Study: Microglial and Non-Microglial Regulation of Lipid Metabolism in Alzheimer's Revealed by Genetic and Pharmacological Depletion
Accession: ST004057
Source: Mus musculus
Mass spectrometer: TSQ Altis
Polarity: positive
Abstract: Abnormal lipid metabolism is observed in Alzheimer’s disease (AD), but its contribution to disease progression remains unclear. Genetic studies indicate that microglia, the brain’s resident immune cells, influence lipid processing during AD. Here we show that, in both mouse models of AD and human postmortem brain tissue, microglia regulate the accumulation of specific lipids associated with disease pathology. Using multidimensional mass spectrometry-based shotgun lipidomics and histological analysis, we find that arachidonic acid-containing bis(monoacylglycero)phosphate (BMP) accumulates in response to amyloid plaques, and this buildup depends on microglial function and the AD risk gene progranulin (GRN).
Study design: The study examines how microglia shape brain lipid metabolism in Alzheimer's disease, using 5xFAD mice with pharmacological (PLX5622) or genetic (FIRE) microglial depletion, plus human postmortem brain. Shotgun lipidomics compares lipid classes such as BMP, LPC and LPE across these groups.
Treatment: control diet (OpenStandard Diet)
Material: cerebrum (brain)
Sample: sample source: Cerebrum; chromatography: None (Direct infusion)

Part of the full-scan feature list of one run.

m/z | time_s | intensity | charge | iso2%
617.3 | 401 | 2.8e5 | - | -
887.9 | 401 | 2.8e5 | - | -
884.6 | 402 | 4.5e5 | 1 | -
718.9 | 402 | 3.0e5 | - | -
966.6 | 402 | 2.9e5 | - | -
943.3 | 402 | 2.9e5 | - | -
920.6 | 402 | 2.8e5 | - | -
898.6 | 402 | 4.0e5 | - | -
864.8 | 402 | 3.4e5 | - | -
690.2 | 402 | 3.3e5 | - | -
929.9 | 402 | 2.9e5 | - | -
727.2 | 403 | 4.0e5 | - | -
661.5 | 403 | 3.0e5 | - | -
965.7 | 403 | 2.9e5 | - | -
881.2 | 404 | 2.9e5 | - | -
729.1 | 405 | 3.6e5 | - | -
751.0 | 406 | 6.6e5 | - | -
730.8 | 406 | 6.1e5 | - | -
898.0 | 406 | 4.3e5 | - | -
878.6 | 406 | 4.0e5 | - | -
910.7 | 406 | 3.0e5 | - | -
909.4 | 406 | 3.0e5 | - | -
921.6 | 406 | 2.8e5 | 1 | -
913.3 | 407 | 3.4e5 | - | -
663.5 | 407 | 3.1e5 | - | -
886.3 | 408 | 3.2e5 | - | -
601.9 | 408 | 3.1e5 | - | -
677.8 | 408 | 2.9e5 | - | -
828.8 | 409 | 6.5e5 | - | -
857.6 | 409 | 4.6e5 | - | -
905.7 | 409 | 3.5e5 | 1 | -
895.5 | 409 | 3.4e5 | - | -
930.5 | 409 | 3.0e5 | 1 | -
988.3 | 409 | 3.0e5 | - | -
720.3 | 409 | 2.9e5 | - | -
651.4 | 410 | 4.0e5 | - | -
688.8 | 410 | 3.8e5 | - | -
637.2 | 410 | 3.7e5 | - | -
629.8 | 410 | 3.5e5 | - | -
902.3 | 410 | 3.1e5 | - | -
900.8 | 410 | 4.4e5 | - | -
858.2 | 410 | 3.6e5 | - | -
923.0 | 410 | 2.9e5 | 1 | -
826.6 | 411 | 5.8e5 | - | -
691.4 | 411 | 4.3e5 | - | -
885.7 | 411 | 3.7e5 | - | -
867.5 | 411 | 3.2e5 | - | -
942.6 | 411 | 3.0e5 | - | -
940.9 | 411 | 3.0e5 | - | -
908.5 | 411 | 2.9e5 | - | -
896.8 | 412 | 4.2e5 | - | -
933.7 | 412 | 3.4e5 | - | -
917.6 | 412 | 3.2e5 | - | -
687.7 | 413 | 4.4e5 | - | -
721.5 | 413 | 4.1e5 | - | -
896.1 | 413 | 3.5e5 | - | -
892.7 | 413 | 3.2e5 | - | -
938.7 | 413 | 3.0e5 | 1 | -
635.5 | 413 | 2.8e5 | - | -
651.5 | 414 | 4.0e5 | - | -
975.0 | 414 | 3.0e5 | - | -
890.0 | 414 | 2.8e5 | - | -
716.6 | 414 | 4.4e5 | - | -
883.6 | 414 | 3.4e5 | - | -
913.8 | 415 | 6.3e5 | - | -
688.3 | 415 | 4.0e5 | - | -
971.2 | 415 | 3.1e5 | - | -
891.3 | 415 | 3.0e5 | - | -
875.1 | 415 | 2.9e5 | - | -
730.5 | 416 | 7.6e5 | - | -
888.6 | 416 | 3.5e5 | - | -
882.8 | 416 | 3.5e5 | 1 | -
615.5 | 416 | 3.2e5 | - | -
953.0 | 416 | 3.0e5 | 1 | -
926.4 | 416 | 3.0e5 | 1 | -
613.1 | 416 | 3.0e5 | - | -
924.5 | 416 | 2.9e5 | - | -
858.6 | 417 | 4.4e5 | - | -
718.4 | 417 | 3.7e5 | - | -
828.8 | 417 | 3.1e5 | - | -
652.5 | 417 | 3.0e5 | - | -
601.4 | 418 | 3.9e5 | 1 | -
728.5 | 418 | 3.6e5 | - | -
943.5 | 418 | 3.5e5 | 1 | -
978.6 | 418 | 2.9e5 | - | -
912.7 | 418 | 3.6e5 | - | -
901.6 | 418 | 3.3e5 | - | -
715.5 | 418 | 3.1e5 | - | -
873.1 | 418 | 3.1e5 | - | -
704.2 | 419 | 3.4e5 | - | -
891.8 | 419 | 3.3e5 | - | -
941.8 | 419 | 2.9e5 | - | -
661.3 | 419 | 2.8e5 | - | -
749.5 | 420 | 1.0e6 | - | -
846.9 | 541 | 4.3e5 | - | -
903.3 | 541 | 2.8e5 | - | -
896.4 | 543 | 4.3e5 | 1 | -
433.2 | 543 | 4.1e5 | - | -
880.7 | 543 | 3.3e5 | - | -
439.2 | 543 | 3.2e5 | - | -
928.5 | 543 | 3.0e5 | - | -
413.1 | 543 | 2.9e5 | - | -
946.5 | 543 | 2.8e5 | - | -
364.3 | 544 | 1.2e6 | - | -
359.1 | 544 | 5.1e5 | - | -
425.2 | 545 | 8.1e5 | - | -
491.3 | 545 | 4.8e5 | - | -
914.1 | 545 | 4.4e5 | - | -
463.2 | 545 | 3.9e5 | - | -
594.9 | 545 | 3.4e5 | - | -
872.7 | 545 | 3.1e5 | - | -
916.0 | 545 | 3.1e5 | - | -
932.5 | 545 | 3.1e5 | - | -
451.1 | 547 | 4.1e5 | - | -
601.5 | 547 | 3.8e5 | - | -
429.2 | 547 | 3.0e5 | - | -
466.2 | 548 | 3.3e5 | - | -
367.1 | 549 | 3.3e5 | - | -
445.2 | 549 | 3.1e5 | - | -
969.9 | 549 | 3.0e5 | - | -
984.5 | 549 | 2.9e5 | 1 | -
940.5 | 550 | 3.0e5 | - | -
381.1 | 550 | 2.9e5 | - | -
530.3 | 552 | 3.5e5 | - | -
944.0 | 552 | 3.3e5 | 1 | -
895.5 | 552 | 3.1e5 | - | -
383.1 | 552 | 3.1e5 | - | -
934.6 | 552 | 2.9e5 | - | -
982.7 | 553 | 2.9e5 | - | -
350.2 | 554 | 5.0e6 | 1 | -
730.9 | 554 | 5.1e5 | - | -
727.3 | 554 | 4.8e5 | - | -
690.8 | 554 | 3.8e5 | - | -
580.3 | 554 | 3.5e5 | - | -
716.3 | 554 | 3.4e5 | - | -
551.0 | 554 | 3.2e5 | - | -
921.5 | 554 | 2.9e5 | - | -
972.6 | 554 | 2.8e5 | - | -
932.5 | 554 | 2.8e5 | - | -
363.2 | 556 | 4.2e6 | - | -
888.9 | 556 | 3.6e5 | - | -
998.6 | 556 | 2.8e5 | - | -
355.2 | 557 | 4.7e5 | - | -
908.7 | 557 | 3.0e5 | - | -
479.2 | 557 | 2.8e5 | - | -
393.2 | 558 | 9.7e5 | - | -
719.3 | 558 | 3.0e5 | - | -
397.2 | 560 | 7.8e5 | - | -
728.2 | 560 | 3.2e5 | - | -
907.6 | 560 | 3.1e5 | - | -
918.4 | 560 | 2.9e5 | - | -
615.5 | 560 | 2.9e5 | - | -
994.3 | 560 | 2.8e5 | - | -
569.3 | 560 | 2.8e5 | - | -
875.5 | 561 | 3.2e5 | - | -
970.9 | 561 | 3.0e5 | - | -
912.5 | 562 | 3.2e5 | - | -
689.4 | 562 | 2.9e5 | - | -
923.1 | 562 | 2.9e5 | - | -
745.5 | 564 | 4.9e5 | - | -
409.2 | 564 | 3.9e5 | - | -
825.9 | 564 | 3.9e5 | - | -
717.2 | 564 | 3.3e5 | - | -
573.5 | 564 | 3.3e5 | - | -
875.0 | 564 | 2.9e5 | - | -
870.7 | 565 | 4.6e5 | - | -
437.2 | 565 | 4.4e5 | 1 | -
920.6 | 565 | 3.2e5 | - | -
917.6 | 565 | 2.9e5 | - | -
489.3 | 565 | 2.9e5 | - | -
560.4 | 565 | 2.9e5 | - | -
986.4 | 565 | 2.9e5 | - | -
519.2 | 565 | 2.8e5 | - | -
507.2 | 566 | 3.3e5 | - | -
407.2 | 566 | 3.0e5 | - | -
706.6 | 566 | 3.0e5 | - | -
891.6 | 566 | 3.0e5 | - | -
634.9 | 566 | 2.9e5 | - | -
379.2 | 567 | 5.6e5 | - | -
631.7 | 567 | 4.9e5 | - | -
447.2 | 567 | 3.8e5 | - | -
937.5 | 567 | 3.2e5 | - | -
874.2 | 567 | 3.0e5 | - | -
985.6 | 567 | 2.9e5 | - | -
906.2 | 567 | 2.8e5 | - | -
477.2 | 569 | 3.4e5 | - | -
647.5 | 569 | 3.4e5 | - | -
969.4 | 569 | 2.9e5 | - | -
867.8 | 569 | 2.8e5 | - | -
599.4 | 570 | 3.7e5 | - | -
530.5 | 570 | 3.2e5 | - | -
690.0 | 570 | 3.1e5 | - | -
603.3 | 571 | 3.4e5 | - | -
615.2 | 571 | 2.9e5 | - | -
715.7 | 571 | 2.8e5 | - | -
674.8 | 573 | 8.0e5 | - | -
595.3 | 573 | 3.8e5 | - | -
716.6 | 573 | 3.3e5 | - | -
852.2 | 573 | 3.2e5 | - | -
618.7 | 573 | 3.1e5 | - | -
